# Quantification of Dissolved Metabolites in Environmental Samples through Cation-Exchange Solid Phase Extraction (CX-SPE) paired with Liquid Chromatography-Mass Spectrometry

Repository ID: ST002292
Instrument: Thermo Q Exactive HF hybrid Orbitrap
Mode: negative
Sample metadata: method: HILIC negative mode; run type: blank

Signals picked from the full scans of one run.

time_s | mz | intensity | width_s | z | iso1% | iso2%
232 | 250.037 | 2.2e5 | 188 | - | - | -
232 | 194.906 | 8.3e4 | 104 | - | - | -
232 | 113.023 | 7.6e4 | 8 | - | - | -
232 | 196.025 | 6.8e4 | 63 | - | - | -
232 | 82.953 | 6.7e4 | 7 | - | - | -
232 | 227.129 | 4.6e4 | 8 | - | - | -
232 | 419.187 | 4.0e4 | 10 | - | - | -
233 | 87.008 | 2.6e5 | 34 | - | - | -
233 | 241.218 | 5.2e4 | 92 | - | - | -
233 | 313.932 | 5.1e4 | 18 | - | - | -
233 | 170.082 | 4.2e4 | 71 | - | - | -
233 | 228.932 | 4.2e4 | 19 | - | - | -
233 | 141.066 | 4.0e4 | 14 | - | - | -
233 | 127.075 | 4.0e4 | 41 | - | - | -
233 | 115.014 | 3.9e4 | 10 | - | - | -
233 | 94.996 | 3.8e4 | 39 | - | - | -
234 | 129.055 | 7.6e4 | 12 | - | - | -
234 | 269.249 | 4.4e4 | 17 | - | - | -
234 | 421.170 | 3.7e4 | 14 | - | - | -
234 | 179.093 | 3.6e4 | 7 | - | - | -
234 | 132.020 | 3.6e4 | 18 | - | - | -
234 | 205.073 | 3.6e4 | 7 | - | - | -
235 | 61.115 | 9.0e4 | 11 | - | - | -
235 | 183.004 | 4.9e4 | 22 | - | - | -
236 | 199.007 | 6.0e4 | 79 | - | - | -
236 | 139.975 | 3.6e4 | 41 | - | - | -
237 | 235.122 | 1.3e5 | 150 | - | - | -
237 | 170.101 | 5.0e4 | 101 | - | - | -
237 | 149.071 | 3.7e4 | 7 | - | - | -
238 | 94.004 | 5.0e4 | 29 | - | - | -
238 | 215.082 | 4.0e4 | 13 | - | - | -
239 | 149.054 | 4.2e4 | 6 | - | - | -
241 | 386.182 | 3.7e4 | 20 | - | - | -
242 | 114.029 | 8.5e4 | 12 | - | - | -
243 | 141.000 | 1.4e5 | 13 | - | - | -
243 | 206.163 | 8.7e4 | 92 | - | - | -
243 | 229.063 | 8.2e4 | 49 | - | - | -
243 | 222.970 | 4.1e4 | 23 | - | - | -
243 | 141.066 | 4.0e4 | 15 | - | - | -
243 | 118.050 | 3.8e4 | 7 | - | - | -
244 | 242.013 | 1.1e5 | 13 | - | - | -
244 | 226.010 | 5.2e4 | 142 | - | - | -
244 | 215.010 | 5.1e4 | 44 | - | - | -
244 | 198.954 | 4.6e4 | 91 | - | - | -
244 | 94.962 | 4.0e4 | 85 | - | - | -
244 | 326.115 | 3.7e4 | 13 | - | - | -
244 | 87.019 | 3.6e4 | 8 | - | - | -
245 | 177.078 | 2.5e5 | 10 | - | - | -
245 | 123.067 | 2.1e5 | 5 | - | - | -
245 | 162.078 | 1.8e5 | 10 | - | - | -
245 | 134.864 | 1.5e5 | 45 | - | - | -
245 | 98.024 | 1.5e5 | 36 | - | - | -
245 | 104.024 | 1.2e5 | 5 | - | - | -
245 | 93.045 | 8.1e4 | 8 | - | - | -
245 | 152.046 | 7.8e4 | 19 | - | - | -
245 | 256.029 | 7.7e4 | 16 | - | - | -
245 | 191.057 | 5.4e4 | 13 | - | - | -
245 | 151.051 | 4.6e4 | 37 | - | - | -
245 | 66.017 | 4.0e4 | 8 | - | - | -
245 | 223.073 | 3.9e4 | 7 | - | - | -
245 | 83.043 | 3.7e4 | 26 | - | - | -
245 | 366.036 | 3.6e4 | 20 | - | - | -
246 | 146.072 | 2.8e5 | 20 | - | - | -
246 | 172.062 | 2.6e5 | 22 | - | - | -
246 | 144.056 | 2.6e5 | 20 | - | - | -
246 | 173.083 | 2.3e5 | 8 | - | - | -
246 | 135.067 | 2.2e5 | 22 | - | - | -
246 | 198.078 | 2.2e5 | 11 | - | - | -
246 | 189.078 | 2.1e5 | 8 | - | - | -
246 | 225.089 | 2.0e5 | 9 | - | - | -
246 | 119.061 | 1.9e5 | 8 | - | - | -
246 | 183.067 | 1.5e5 | 11 | - | - | -
246 | 210.078 | 1.4e5 | 8 | - | - | -
246 | 216.089 | 1.2e5 | 10 | - | - | -
246 | 158.046 | 1.2e5 | 9 | - | - | -
246 | 135.055 | 1.1e5 | 21 | - | - | -
246 | 191.094 | 1.0e5 | 8 | - | - | -
246 | 201.078 | 1.0e5 | 13 | - | - | -
246 | 199.073 | 1.0e5 | 8 | - | - | -
246 | 203.093 | 9.7e4 | 12 | - | - | -
246 | 188.057 | 9.5e4 | 19 | - | - | -
246 | 117.045 | 8.8e4 | 10 | - | - | -
246 | 142.040 | 8.7e4 | 11 | - | - | -
246 | 179.057 | 7.6e4 | 8 | - | - | -
246 | 243.100 | 7.6e4 | 8 | - | - | -
246 | 218.105 | 7.4e4 | 16 | - | - | -
246 | 241.085 | 7.3e4 | 8 | - | - | -
246 | 148.070 | 5.6e4 | 23 | - | - | -
246 | 182.047 | 5.6e4 | 17 | - | - | -
246 | 131.043 | 5.5e4 | 19 | - | - | -
246 | 242.105 | 5.4e4 | 6 | - | - | -
246 | 189.089 | 4.9e4 | 54 | - | - | -
246 | 137.071 | 4.5e4 | 15 | - | - | -
246 | 179.093 | 4.2e4 | 9 | - | - | -
246 | 226.073 | 4.1e4 | 12 | - | - | -
246 | 257.116 | 4.1e4 | 7 | - | - | -
246 | 178.073 | 4.0e4 | 7 | - | - | -
246 | 222.078 | 4.0e4 | 6 | - | - | -
246 | 164.065 | 3.9e4 | 8 | - | - | -
246 | 155.018 | 3.8e4 | 13 | - | - | -
246 | 139.062 | 3.7e4 | 17 | - | - | -
246 | 215.068 | 3.6e4 | 8 | - | - | -
247 | 123.901 | 1.6e5 | 37 | - | - | -
247 | 214.109 | 4.7e4 | 16 | - | - | -
247 | 94.997 | 3.9e4 | 41 | - | - | -
247 | 131.061 | 3.6e4 | 7 | - | - | -
249 | 200.002 | 5.5e4 | 17 | - | - | -
249 | 147.056 | 5.5e4 | 24 | - | - | -
249 | 205.073 | 4.5e4 | 17 | - | - | -
249 | 170.046 | 3.7e4 | 8 | - | - | -
250 | 133.065 | 5.6e4 | 68 | - | - | -
250 | 176.094 | 4.7e4 | 78 | - | - | -
251 | 61.115 | 1.5e5 | 20 | - | - | -
251 | 61.027 | 8.5e4 | 59 | - | - | -
251 | 161.035 | 6.6e4 | 21 | - | - | -
251 | 117.030 | 4.6e4 | 14 | - | - | -
251 | 88.039 | 3.9e4 | 44 | - | - | -
253 | 108.044 | 6.4e4 | 38 | - | - | -
253 | 108.995 | 5.0e4 | 35 | - | - | -
253 | 157.086 | 4.3e4 | 21 | - | - | -
254 | 63.999 | 7.1e4 | 188 | - | - | -
254 | 162.959 | 5.1e4 | 39 | - | - | -
254 | 421.170 | 4.8e4 | 20 | - | - | -
254 | 165.981 | 4.2e4 | 11 | - | - | -
255 | 141.001 | 1.3e5 | 30 | - | - | -
255 | 110.071 | 6.5e4 | 32 | - | - | -
255 | 229.084 | 6.3e4 | 26 | - | - | -
255 | 140.046 | 6.0e4 | 20 | - | - | -
255 | 96.044 | 4.6e4 | 25 | - | - | -
255 | 137.054 | 4.1e4 | 24 | - | - | -
255 | 228.205 | 4.0e4 | 31 | - | - | -
255 | 172.142 | 4.0e4 | 13 | - | - | -
255 | 95.984 | 3.7e4 | 21 | - | - | -
257 | 139.998 | 4.8e4 | 12 | - | - | -
258 | 161.083 | 2.3e5 | 7 | - | - | -
258 | 89.013 | 2.1e5 | 17 | - | - | -
258 | 190.073 | 2.0e5 | 8 | - | - | -
258 | 174.078 | 1.9e5 | 7 | - | - | -
258 | 160.051 | 1.7e5 | 18 | - | - | -
258 | 137.035 | 1.6e5 | 24 | - | - | -
258 | 165.077 | 1.3e5 | 8 | - | - | -
258 | 228.089 | 1.3e5 | 8 | - | - | -
258 | 148.062 | 1.3e5 | 17 | - | - | -
258 | 160.062 | 1.3e5 | 25 | - | - | -
258 | 107.037 | 1.2e5 | 11 | - | - | -
258 | 174.067 | 1.2e5 | 6 | - | - | -
258 | 134.059 | 1.0e5 | 21 | - | - | -
258 | 255.100 | 9.5e4 | 14 | - | - | -
258 | 155.035 | 9.4e4 | 9 | - | - | -
258 | 201.089 | 9.3e4 | 8 | - | - | -
258 | 230.105 | 9.1e4 | 8 | - | - | -
258 | 237.089 | 9.0e4 | 8 | - | - | -
258 | 115.029 | 8.4e4 | 20 | - | - | -
258 | 197.083 | 7.7e4 | 6 | - | - | -
258 | 149.083 | 7.5e4 | 17 | - | - | -
258 | 242.105 | 6.6e4 | 20 | - | - | -
258 | 227.148 | 6.4e4 | 34 | - | - | -
258 | 200.057 | 6.4e4 | 8 | - | - | -
258 | 146.046 | 6.3e4 | 19 | - | - | -
258 | 158.054 | 5.9e4 | 8 | - | - | -
258 | 121.059 | 5.8e4 | 23 | - | - | -
258 | 152.082 | 5.6e4 | 10 | - | - | -
258 | 170.046 | 5.3e4 | 6 | - | - | -
258 | 231.100 | 5.3e4 | 16 | - | - | -
258 | 129.045 | 5.2e4 | 18 | - | - | -
258 | 172.051 | 4.7e4 | 34 | - | - | -
258 | 223.074 | 4.6e4 | 12 | - | - | -
258 | 215.068 | 3.7e4 | 6 | - | - | -
259 | 61.115 | 7.8e4 | 5 | - | - | -
259 | 147.019 | 4.6e4 | 30 | - | - | -
261 | 99.044 | 4.0e4 | 53 | - | - | -
262 | 269.249 | 4.4e4 | 9 | - | - | -
262 | 214.018 | 3.7e4 | 9 | - | - | -
263 | 156.066 | 6.3e4 | 52 | - | - | -
263 | 155.946 | 5.0e4 | 52 | - | - | -
263 | 134.894 | 4.2e4 | 35 | - | - | -
264 | 119.034 | 6.4e4 | 26 | - | - | -
264 | 288.058 | 6.1e4 | 24 | - | - | -
264 | 101.035 | 4.4e4 | 8 | - | - | -
264 | 269.104 | 3.8e4 | 18 | - | - | -
264 | 257.939 | 3.7e4 | 12 | - | - | -
265 | 113.060 | 4.8e4 | 88 | - | - | -
265 | 165.040 | 4.4e4 | 56 | - | - | -
267 | 260.129 | 5.2e4 | 75 | - | - | -
268 | 212.019 | 6.4e4 | 12 | - | - | -
268 | 109.941 | 4.8e4 | 39 | - | - | -
268 | 240.089 | 3.7e4 | 19 | - | - | -
269 | 87.019 | 3.7e4 | 26 | - | - | -
271 | 167.053 | 1.3e5 | 46 | - | - | -
271 | 210.932 | 1.1e5 | 55 | - | - | -
271 | 241.085 | 4.5e4 | 8 | - | - | -
271 | 254.104 | 4.1e4 | 7 | - | - | -
272 | 61.115 | 1.1e5 | 10 | - | - | -
272 | 151.092 | 3.9e4 | 10 | - | - | -
273 | 108.019 | 1.3e5 | 5 | - | - | -
273 | 76.987 | 9.2e4 | 8 | - | - | -
273 | 212.134 | 6.1e4 | 21 | - | - | -
273 | 229.085 | 5.2e4 | 8 | - | - | -
273 | 137.071 | 5.0e4 | 7 | - | - | -
273 | 182.047 | 5.0e4 | 8 | - | - | -
